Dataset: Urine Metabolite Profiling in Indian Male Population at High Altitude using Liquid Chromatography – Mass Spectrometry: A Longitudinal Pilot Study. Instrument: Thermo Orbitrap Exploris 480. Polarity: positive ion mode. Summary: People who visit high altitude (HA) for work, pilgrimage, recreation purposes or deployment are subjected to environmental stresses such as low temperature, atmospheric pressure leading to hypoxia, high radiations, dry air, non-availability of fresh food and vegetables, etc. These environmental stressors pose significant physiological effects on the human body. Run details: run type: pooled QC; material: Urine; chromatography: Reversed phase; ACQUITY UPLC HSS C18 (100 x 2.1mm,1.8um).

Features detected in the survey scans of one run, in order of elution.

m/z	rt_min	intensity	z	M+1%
484.185	6.54	2.5e6	-	-
139.076	6.54	2.1e6	-	-
193.123	6.55	8.3e6	1	14
289.116	6.55	7.3e6	-	-
249.124	6.55	7.0e6	-	-
521.199	6.55	6.8e6	-	-
297.170	6.55	6.5e6	-	-
369.239	6.55	6.4e6	-	-
162.092	6.55	5.8e6	-	-
237.113	6.55	5.5e6	-	-
247.108	6.55	4.9e6	-	-
356.207	6.55	4.2e6	-	-
260.150	6.55	4.1e6	-	-
360.239	6.55	4.1e6	-	-
382.223	6.55	3.8e6	-	-
135.044	6.55	3.6e6	-	-
454.227	6.55	3.6e6	-	-
470.167	6.55	3.6e6	-	-
338.179	6.55	3.3e6	-	-
188.071	6.55	2.6e6	-	-
476.214	6.55	2.6e6	-	-
225.124	6.55	2.5e6	-	-
503.224	6.55	2.4e6	-	-
433.219	6.55	2.3e6	-	-
304.176	6.55	2.2e6	-	-
394.198	6.57	9.5e6	1	20
384.148	6.57	8.2e6	-	-
298.165	6.57	6.4e6	-	-
288.163	6.57	6.3e6	-	-
256.191	6.57	5.9e6	-	-
416.265	6.57	5.1e6	-	-
466.266	6.57	4.7e6	-	-
175.112	6.57	4.4e6	-	-
429.188	6.57	3.9e6	-	-
291.126	6.57	2.9e6	-	-
418.208	6.57	2.8e6	-	-
423.198	6.57	2.7e6	-	-
408.187	6.57	2.5e6	-	-
309.131	6.57	2.0e6	-	-
278.106	6.59	1.6e7	1	12
